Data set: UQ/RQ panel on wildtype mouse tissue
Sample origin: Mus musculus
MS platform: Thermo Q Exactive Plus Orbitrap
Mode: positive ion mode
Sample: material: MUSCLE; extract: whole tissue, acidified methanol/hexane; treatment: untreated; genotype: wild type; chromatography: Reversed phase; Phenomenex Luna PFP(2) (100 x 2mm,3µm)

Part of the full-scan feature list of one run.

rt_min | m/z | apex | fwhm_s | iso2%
4.02 | 734.571 | 1.4e5 | 20 | -
4.02 | 788.630 | 1.2e5 | 13 | -
4.02 | 728.565 | 6.7e4 | 14 | -
4.02 | 730.561 | 5.7e4 | 34 | -
4.03 | 808.584 | 8.3e4 | 19 | -
4.03 | 782.571 | 6.8e4 | 21 | -
4.03 | 794.571 | 6.3e4 | 20 | -
4.03 | 834.605 | 6.3e4 | 15 | -
4.03 | 872.722 | 5.3e4 | 12 | -
4.04 | 840.544 | 5.5e4 | 6 | -
4.07 | 786.604 | 7.4e4 | 36 | -
4.07 | 762.615 | 6.0e4 | 6 | -
4.08 | 810.598 | 5.6e4 | 17 | -
4.09 | 628.196 | 8.6e5 | 2 | 45
4.09 | 812.510 | 1.5e5 | 10 | -
4.09 | 788.511 | 6.8e4 | 5 | -
4.10 | 605.549 | 6.7e4 | 20 | -
4.11 | 857.772 | 5.4e4 | 8 | -
4.12 | 603.538 | 2.8e5 | 9 | -
4.12 | 601.527 | 2.2e5 | 8 | -
4.12 | 881.752 | 6.1e4 | 6 | -
4.12 | 873.762 | 5.6e4 | 2 | -
4.12 | 631.639 | 5.5e4 | 8 | -
4.13 | 870.736 | 6.8e4 | 4 | -
4.13 | 919.741 | 5.6e4 | 4 | -
4.13 | 716.555 | 5.5e4 | 23 | -
4.14 | 732.552 | 6.6e4 | 38 | -
4.15 | 628.496 | 9.0e4 | 16 | -
4.15 | 610.611 | 5.8e4 | 8 | -
4.15 | 688.517 | 5.6e4 | 14 | -
4.16 | 672.528 | 7.7e4 | 17 | -
4.16 | 686.535 | 5.7e4 | 14 | -
4.16 | 614.484 | 5.1e4 | 33 | -
4.16 | 673.516 | 5.1e4 | 7 | -
4.16 | 744.581 | 4.9e4 | 23 | -
4.17 | 913.734 | 9.3e4 | 4 | -
4.17 | 801.495 | 7.7e4 | 17 | -
4.17 | 642.509 | 6.9e4 | 16 | -
4.17 | 914.765 | 5.1e4 | 4 | -
4.18 | 817.458 | 1.9e5 | 22 | 16
4.18 | 757.458 | 1.7e5 | 25 | -
4.18 | 655.382 | 6.7e4 | 49 | -
4.19 | 641.367 | 6.9e5 | 37 | -
4.19 | 685.391 | 5.6e5 | 33 | 14
4.19 | 729.418 | 4.4e5 | 26 | 16
4.19 | 773.441 | 2.9e5 | 26 | 19
4.19 | 619.438 | 1.0e5 | 11 | -
4.19 | 714.441 | 9.7e4 | 25 | -
4.19 | 861.480 | 9.7e4 | 10 | -
4.19 | 678.478 | 8.8e4 | 142 | -
4.19 | 634.450 | 8.5e4 | 79 | -
4.19 | 796.522 | 8.0e4 | 8 | -
4.19 | 605.401 | 7.1e4 | 37 | -
4.19 | 699.409 | 6.6e4 | 20 | -
4.19 | 788.622 | 6.5e4 | 7 | -
4.19 | 881.639 | 5.7e4 | 4 | -
4.19 | 693.467 | 5.5e4 | 6 | -
4.19 | 845.525 | 5.3e4 | 9 | -
4.19 | 758.473 | 5.2e4 | 21 | -
4.19 | 737.488 | 5.0e4 | 25 | -
4.20 | 619.445 | 7.9e4 | 10 | -
4.20 | 644.495 | 6.1e4 | 38 | -
4.20 | 776.575 | 5.0e4 | 13 | -
4.22 | 648.480 | 8.3e4 | 10 | -
4.22 | 735.552 | 6.8e4 | 10 | -
4.22 | 856.511 | 5.5e4 | 11 | -
4.22 | 600.471 | 4.9e4 | 25 | -
4.23 | 632.394 | 1.3e5 | 2 | -
4.23 | 615.368 | 9.7e4 | 2 | -
4.23 | 603.453 | 8.8e4 | 13 | -
4.23 | 793.571 | 8.0e4 | 22 | -
4.23 | 735.544 | 7.8e4 | 7 | -
4.23 | 822.608 | 5.8e4 | 10 | -
4.23 | 934.574 | 5.7e4 | 7 | -
4.24 | 702.216 | 1.2e6 | 2 | 54
4.24 | 677.494 | 9.1e4 | 11 | -
4.24 | 607.391 | 8.3e4 | 3 | -
4.24 | 706.523 | 8.3e4 | 12 | -
4.24 | 603.967 | 6.8e4 | 12 | -
4.24 | 764.556 | 6.7e4 | 10 | -
4.25 | 661.512 | 1.7e5 | 11 | -
4.25 | 923.783 | 9.7e4 | 8 | -
4.26 | 632.485 | 1.5e5 | 12 | -
4.26 | 691.029 | 1.4e5 | 10 | -
4.26 | 662.524 | 6.1e4 | 10 | -
4.27 | 839.667 | 5.6e4 | 6 | -
4.28 | 620.439 | 4.3e5 | 26 | -
4.28 | 752.507 | 1.4e5 | 27 | -
4.28 | 709.494 | 1.2e5 | 31 | -
4.28 | 643.361 | 9.9e4 | 32 | -
4.28 | 962.623 | 9.6e4 | 4 | -
4.28 | 611.355 | 8.1e4 | 46 | -
4.28 | 753.500 | 7.7e4 | 20 | -
4.28 | 657.510 | 7.6e4 | 24 | -
4.28 | 649.443 | 7.3e4 | 13 | -
4.28 | 785.584 | 6.1e4 | 18 | -
4.28 | 675.507 | 6.0e4 | 11 | -
4.28 | 880.618 | 5.8e4 | 12 | -
4.28 | 688.523 | 5.7e4 | 22 | -
4.28 | 656.510 | 5.7e4 | 15 | -
4.28 | 755.567 | 5.4e4 | 10 | -
4.28 | 747.526 | 5.3e4 | 11 | -
4.28 | 851.604 | 5.3e4 | 9 | -
4.28 | 796.647 | 5.0e4 | 11 | -
4.30 | 748.567 | 1.8e5 | 9 | -
4.31 | 719.551 | 1.8e5 | 10 | -
4.31 | 687.398 | 8.7e4 | 9 | -
4.31 | 629.476 | 6.9e4 | 23 | -
4.31 | 926.693 | 6.8e4 | 9 | -
4.31 | 675.501 | 6.7e4 | 34 | -
4.31 | 658.512 | 6.6e4 | 26 | -
4.31 | 671.446 | 5.5e4 | 3 | -
4.31 | 943.729 | 5.3e4 | 14 | -
4.31 | 827.610 | 5.2e4 | 22 | -
4.31 | 916.683 | 5.0e4 | 12 | -
4.32 | 690.528 | 1.9e5 | 10 | -
4.33 | 777.589 | 1.4e5 | 9 | -
4.33 | 749.071 | 1.4e5 | 9 | -
4.33 | 807.616 | 6.2e4 | 7 | -
4.34 | 806.606 | 1.1e5 | 8 | -
4.34 | 925.696 | 8.6e4 | 9 | -
4.34 | 818.453 | 6.8e4 | 12 | -
4.34 | 731.546 | 6.8e4 | 19 | -
4.34 | 724.495 | 5.1e4 | 6 | -
4.34 | 829.622 | 5.1e4 | 19 | -
4.36 | 776.234 | 7.1e5 | 3 | 62
4.36 | 679.450 | 2.3e5 | 2 | -
4.36 | 696.471 | 7.5e4 | 2 | -
4.36 | 796.541 | 6.5e4 | 17 | -
4.36 | 655.491 | 5.9e4 | 92 | -
4.36 | 902.679 | 5.3e4 | 21 | -
4.36 | 797.168 | 5.2e4 | 2 | -
4.36 | 801.628 | 5.0e4 | 10 | -
4.38 | 864.639 | 7.4e4 | 8 | -
4.38 | 836.133 | 7.1e4 | 7 | -
4.39 | 929.697 | 7.0e4 | 14 | -
4.40 | 656.230 | 8.3e4 | 3 | -
4.40 | 945.724 | 5.2e4 | 29 | -
4.40 | 671.462 | 5.0e4 | 7 | -
4.41 | 625.394 | 4.9e5 | 68 | -
4.41 | 669.419 | 3.8e5 | 64 | -
4.41 | 713.443 | 2.7e5 | 56 | -
4.41 | 632.637 | 1.8e5 | 38 | 20
4.41 | 884.687 | 1.6e5 | 198 | -
4.41 | 939.746 | 1.3e5 | 23 | -
4.41 | 889.677 | 8.2e4 | 15 | -
4.41 | 687.382 | 7.4e4 | 7 | -
4.41 | 649.440 | 7.0e4 | 16 | -
4.41 | 932.681 | 6.6e4 | 62 | -
4.41 | 872.769 | 6.5e4 | 22 | -
4.41 | 693.462 | 5.9e4 | 36 | -
4.41 | 903.661 | 5.8e4 | 17 | -
4.41 | 888.751 | 5.6e4 | 14 | -
4.42 | 951.691 | 9.3e4 | 95 | -
4.42 | 924.768 | 8.0e4 | 6 | -
4.42 | 906.663 | 7.1e4 | 25 | -
4.42 | 929.691 | 6.8e4 | 18 | -
4.42 | 799.583 | 5.9e4 | 22 | -
4.42 | 815.641 | 5.2e4 | 7 | -
4.45 | 879.598 | 6.3e4 | 31 | -
4.45 | 901.672 | 4.9e4 | 8 | -
4.46 | 882.670 | 9.5e4 | 20 | -
4.46 | 927.707 | 9.3e4 | 31 | -
4.46 | 855.649 | 6.5e4 | 23 | -
4.46 | 952.711 | 5.8e4 | 21 | -
4.47 | 925.711 | 8.9e4 | 9 | -
4.47 | 758.454 | 5.6e4 | 10 | -
4.48 | 810.699 | 8.2e4 | 6 | -
4.50 | 850.253 | 5.4e5 | 3 | 69
4.50 | 712.462 | 8.8e4 | 3 | -
4.51 | 889.673 | 9.9e4 | 36 | -
4.51 | 858.666 | 7.6e4 | 79 | -
4.51 | 888.648 | 7.5e4 | 3 | -
4.51 | 695.448 | 7.1e4 | 3 | -
4.51 | 757.591 | 5.7e4 | 5 | -
4.51 | 740.501 | 5.6e4 | 2 | -
4.51 | 856.648 | 5.5e4 | 51 | -
4.52 | 677.486 | 5.2e4 | 4 | -
4.53 | 830.635 | 1.9e5 | 3 | -
4.53 | 686.555 | 1.7e5 | 3 | -
4.53 | 691.512 | 1.3e5 | 5 | -
4.53 | 744.565 | 1.2e5 | 4 | -
4.53 | 835.575 | 1.2e5 | 4 | -
4.53 | 832.662 | 8.9e4 | 6 | -
4.53 | 601.530 | 8.3e4 | 7 | -
4.53 | 787.592 | 6.1e4 | 49 | -
4.53 | 749.520 | 5.6e4 | 6 | -
4.53 | 802.612 | 5.4e4 | 5 | -
4.53 | 680.611 | 5.2e4 | 7 | -
4.53 | 808.697 | 5.2e4 | 7 | -
4.53 | 803.607 | 5.1e4 | 22 | -
4.53 | 692.506 | 5.0e4 | 7 | -
4.53 | 672.546 | 4.9e4 | 7 | -
4.54 | 936.716 | 1.5e5 | 195 | -
4.54 | 700.575 | 1.5e5 | 3 | -
4.54 | 607.394 | 1.3e5 | 3 | -
4.54 | 871.739 | 1.1e5 | 107 | -
4.54 | 705.526 | 1.0e5 | 3 | -
4.54 | 714.585 | 9.3e4 | 2 | -
4.54 | 874.801 | 7.8e4 | 5 | -
4.54 | 759.584 | 7.8e4 | 6 | -
4.54 | 772.605 | 7.7e4 | 4 | -
4.54 | 715.595 | 7.2e4 | 2 | -
4.54 | 652.448 | 6.8e4 | 3 | -
4.54 | 786.610 | 6.1e4 | 8 | -
4.54 | 899.748 | 5.8e4 | 4 | -
4.54 | 719.542 | 5.5e4 | 6 | -
4.54 | 616.588 | 5.4e4 | 13 | -
4.54 | 843.694 | 5.2e4 | 8 | -
4.54 | 788.609 | 5.0e4 | 38 | -
4.55 | 631.479 | 1.2e5 | 4 | -
4.55 | 659.529 | 9.2e4 | 25 | -
4.55 | 924.752 | 8.7e4 | 54 | -
4.55 | 673.487 | 8.3e4 | 26 | -
4.55 | 941.736 | 8.3e4 | 57 | -
4.55 | 758.590 | 7.7e4 | 6 | -
4.55 | 624.606 | 7.6e4 | 9 | -
4.55 | 859.686 | 6.9e4 | 40 | -
4.55 | 770.621 | 6.5e4 | 62 | -
4.55 | 785.584 | 6.1e4 | 6 | -
4.55 | 952.727 | 5.2e4 | 6 | -
4.55 | 890.780 | 4.9e4 | 14 | -
4.55 | 901.664 | 4.9e4 | 22 | -
4.57 | 839.666 | 6.7e4 | 25 | -
4.57 | 842.698 | 6.5e4 | 30 | -
4.57 | 687.401 | 5.4e4 | 9 | -
4.58 | 649.453 | 6.8e4 | 4 | -
4.58 | 629.477 | 5.9e4 | 69 | -
4.59 | 647.465 | 2.7e5 | 4 | -
4.60 | 961.803 | 7.3e4 | 4 | -
4.60 | 960.774 | 5.3e4 | 4 | -
4.61 | 757.453 | 1.2e5 | 36 | -
4.61 | 866.700 | 9.0e4 | 31 | -
4.61 | 687.381 | 6.4e4 | 4 | -
4.61 | 671.462 | 6.2e4 | 23 | -
4.61 | 947.703 | 5.2e4 | 18 | -
4.61 | 903.667 | 5.0e4 | 7 | -
4.65 | 618.566 | 5.0e4 | 5 | -
4.65 | 947.686 | 5.0e4 | 9 | -
4.66 | 924.271 | 2.3e5 | 2 | 79
4.67 | 623.386 | 8.2e5 | 2 | -
4.67 | 724.505 | 2.6e5 | 2 | -
4.67 | 752.520 | 2.5e5 | 6 | -
4.67 | 696.475 | 1.5e5 | 2 | -
4.67 | 679.458 | 1.1e5 | 12 | -
4.67 | 833.596 | 8.5e4 | 7 | -
4.67 | 872.741 | 8.4e4 | 4 | -
4.67 | 766.533 | 5.8e4 | 9 | -
4.67 | 799.566 | 5.7e4 | 14 | -
4.67 | 774.431 | 5.6e4 | 7 | -
4.67 | 676.609 | 5.0e4 | 6 | -
4.68 | 907.676 | 2.6e5 | 185 | -
4.68 | 910.701 | 2.3e5 | 198 | -
4.68 | 912.717 | 2.1e5 | 230 | -
4.68 | 920.734 | 1.5e5 | 92 | -
4.68 | 905.657 | 1.2e5 | 128 | -
4.68 | 934.700 | 1.2e5 | 86 | -
4.68 | 886.703 | 1.2e5 | 196 | -
4.68 | 775.569 | 9.9e4 | 51 | -
4.68 | 863.623 | 7.9e4 | 73 | -
4.68 | 773.568 | 6.2e4 | 58 | -
4.68 | 861.630 | 5.9e4 | 7 | -
4.68 | 747.519 | 5.1e4 | 35 | -
4.69 | 663.454 | 2.4e7 | 3 | 11
4.69 | 680.480 | 8.0e6 | 4 | 12
4.69 | 685.436 | 3.0e6 | 4 | 11
4.69 | 736.542 | 2.1e6 | 4 | 14
4.69 | 701.409 | 1.5e6 | 4 | 20
4.69 | 607.392 | 6.8e5 | 3 | -
4.69 | 732.939 | 2.5e5 | 3 | -
4.69 | 807.405 | 2.0e5 | 4 | -
4.69 | 663.219 | 1.6e5 | 3 | -
4.69 | 663.688 | 1.5e5 | 3 | -
4.69 | 806.406 | 1.5e5 | 3 | -
4.69 | 797.380 | 1.5e5 | 3 | -
4.69 | 766.379 | 9.5e4 | 3 | -
4.69 | 774.566 | 8.1e4 | 6 | -
4.69 | 796.376 | 7.6e4 | 3 | -
4.69 | 704.401 | 7.3e4 | 2 | -
4.69 | 752.950 | 5.2e4 | 2 | -
4.69 | 902.683 | 4.9e4 | 7 | -
4.70 | 708.511 | 4.5e6 | 5 | 13
4.70 | 750.522 | 6.2e5 | 6 | -
4.70 | 762.557 | 3.3e5 | 5 | 30
4.70 | 726.460 | 2.6e5 | 4 | 17
4.70 | 792.601 | 2.4e5 | 4 | -
4.70 | 731.496 | 1.8e5 | 6 | -
4.70 | 836.571 | 1.8e5 | 5 | -
4.70 | 975.770 | 1.7e5 | 6 | -
4.70 | 722.513 | 1.4e5 | 7 | -
4.70 | 798.373 | 1.3e5 | 3 | 33
4.70 | 663.756 | 5.5e4 | 4 | -
4.71 | 906.693 | 8.9e4 | 4 | -
4.71 | 814.648 | 7.5e4 | 36 | -
4.71 | 879.621 | 6.1e4 | 6 | -
4.71 | 776.563 | 6.0e4 | 24 | -
4.71 | 721.503 | 5.8e4 | 7 | -
4.71 | 812.712 | 5.7e4 | 6 | -
4.71 | 605.411 | 5.4e4 | 6 | -
4.72 | 819.597 | 8.8e4 | 49 | -
4.74 | 835.583 | 6.1e4 | 5 | -
4.74 | 679.469 | 5.3e4 | 31 | -
4.75 | 690.627 | 6.8e4 | 5 | -
4.77 | 899.745 | 5.6e4 | 8 | -
4.79 | 914.732 | 1.1e5 | 195 | -
4.79 | 929.687 | 6.9e4 | 42 | -
4.79 | 855.645 | 6.9e4 | 20 | -
4.79 | 619.431 | 6.7e4 | 9 | -
4.79 | 601.528 | 5.3e4 | 7 | -
4.80 | 685.390 | 3.6e5 | 48 | -
4.80 | 883.680 | 2.5e5 | 195 | -
4.80 | 931.680 | 1.1e5 | 199 | -
4.80 | 882.663 | 1.1e5 | 168 | -
4.80 | 925.692 | 8.8e4 | 10 | -
4.80 | 628.606 | 8.0e4 | 38 | -
4.80 | 774.448 | 6.3e4 | 22 | -
4.80 | 645.453 | 5.7e4 | 84 | -
4.83 | 646.605 | 8.6e4 | 6 | -
4.84 | 799.578 | 5.1e4 | 9 | -
4.85 | 704.641 | 5.0e4 | 5 | 25
4.86 | 939.741 | 1.6e5 | 206 | -
4.86 | 925.711 | 1.0e5 | 2 | -
4.86 | 785.570 | 5.6e4 | 27 | -
4.86 | 605.407 | 5.4e4 | 19 | -
4.86 | 843.719 | 5.3e4 | 20 | -
4.86 | 903.650 | 5.0e4 | 14 | -
4.90 | 602.584 | 5.9e4 | 6 | -
4.91 | 998.291 | 1.3e5 | 4 | -
4.91 | 628.605 | 8.2e4 | 26 | -
4.91 | 947.689 | 5.3e4 | 16 | -
4.92 | 660.615 | 6.9e4 | 5 | 13
4.96 | 647.464 | 2.3e5 | 4 | 26
4.96 | 750.407 | 2.1e5 | 4 | 51
4.99 | 610.186 | 2.2e6 | 3 | 44
4.99 | 603.526 | 4.6e5 | 19 | 14
4.99 | 631.115 | 2.9e5 | 3 | 57
4.99 | 938.733 | 1.3e5 | 198 | -
4.99 | 615.623 | 1.3e5 | 38 | -
4.99 | 665.462 | 1.1e5 | 70 | -
4.99 | 621.431 | 1.0e5 | 6 | -
4.99 | 925.711 | 9.7e4 | 15 | -
4.99 | 857.660 | 9.0e4 | 154 | -
4.99 | 927.707 | 8.7e4 | 78 | -
4.99 | 940.747 | 8.7e4 | 202 | -
4.99 | 949.685 | 7.1e4 | 45 | -
4.99 | 953.722 | 6.7e4 | 70 | -
4.99 | 731.546 | 6.6e4 | 134 | 44
4.99 | 943.723 | 6.5e4 | 49 | 82
4.99 | 619.438 | 6.4e4 | 25 | -
4.99 | 839.669 | 6.3e4 | 28 | -
4.99 | 657.509 | 6.3e4 | 67 | -
4.99 | 752.517 | 6.2e4 | 6 | -
4.99 | 799.568 | 6.1e4 | 15 | -
4.99 | 879.602 | 6.0e4 | 32 | -
4.99 | 787.583 | 5.3e4 | 18 | -
4.99 | 952.698 | 5.3e4 | 30 | -
4.99 | 942.722 | 5.2e4 | 7 | -
4.99 | 901.672 | 5.0e4 | 16 | -
5.00 | 916.692 | 5.5e4 | 12 | -
5.01 | 616.590 | 8.5e4 | 8 | -
5.01 | 899.744 | 6.0e4 | 9 | -
5.02 | 610.626 | 2.7e5 | 18 | -
5.04 | 648.633 | 8.6e4 | 6 | -
5.04 | 638.662 | 8.2e4 | 17 | -
5.05 | 630.620 | 1.8e5 | 97 | -
5.05 | 796.665 | 5.1e4 | 6 | -
5.06 | 797.652 | 6.5e4 | 11 | -
5.09 | 621.443 | 9.3e4 | 116 | -
5.09 | 899.720 | 6.6e4 | 6 | -
5.09 | 855.649 | 6.2e4 | 9 | -
5.09 | 799.581 | 5.2e4 | 5 | -
5.09 | 631.622 | 5.2e4 | 9 | -
5.09 | 604.607 | 5.0e4 | 14 | -
5.10 | 752.507 | 7.7e4 | 76 | -
5.13 | 888.777 | 5.2e4 | 15 | -
5.25 | 855.637 | 7.1e4 | 28 | -
5.26 | 924.772 | 7.6e4 | 5 | -
5.28 | 773.434 | 1.2e5 | 6 | -
5.28 | 774.448 | 5.5e4 | 15 | -
5.28 | 618.620 | 5.3e4 | 8 | -
5.28 | 901.676 | 5.1e4 | 27 | -
5.28 | 671.472 | 5.0e4 | 38 | -
5.30 | 601.517 | 6.7e4 | 34 | -
5.30 | 947.699 | 5.9e4 | 11 | -
5.30 | 916.715 | 5.2e4 | 4 | -
5.33 | 684.205 | 1.2e6 | 4 | 54
5.34 | 705.134 | 2.0e5 | 4 | 56
5.34 | 686.407 | 1.3e5 | 23 | -
5.34 | 924.752 | 8.9e4 | 44 | -
5.34 | 801.616 | 7.6e4 | 58 | -
5.34 | 835.569 | 6.9e4 | 55 | -
5.34 | 839.663 | 6.9e4 | 9 | -
5.34 | 843.721 | 6.2e4 | 22 | -
5.34 | 916.688 | 5.4e4 | 6 | -
5.34 | 952.706 | 5.0e4 | 11 | -
5.36 | 793.615 | 9.2e4 | 5 | -
5.38 | 628.595 | 7.1e4 | 6 | -
5.38 | 899.745 | 5.6e4 | 5 | -
5.38 | 840.694 | 5.0e4 | 4 | -
5.38 | 649.451 | 4.9e4 | 7 | -
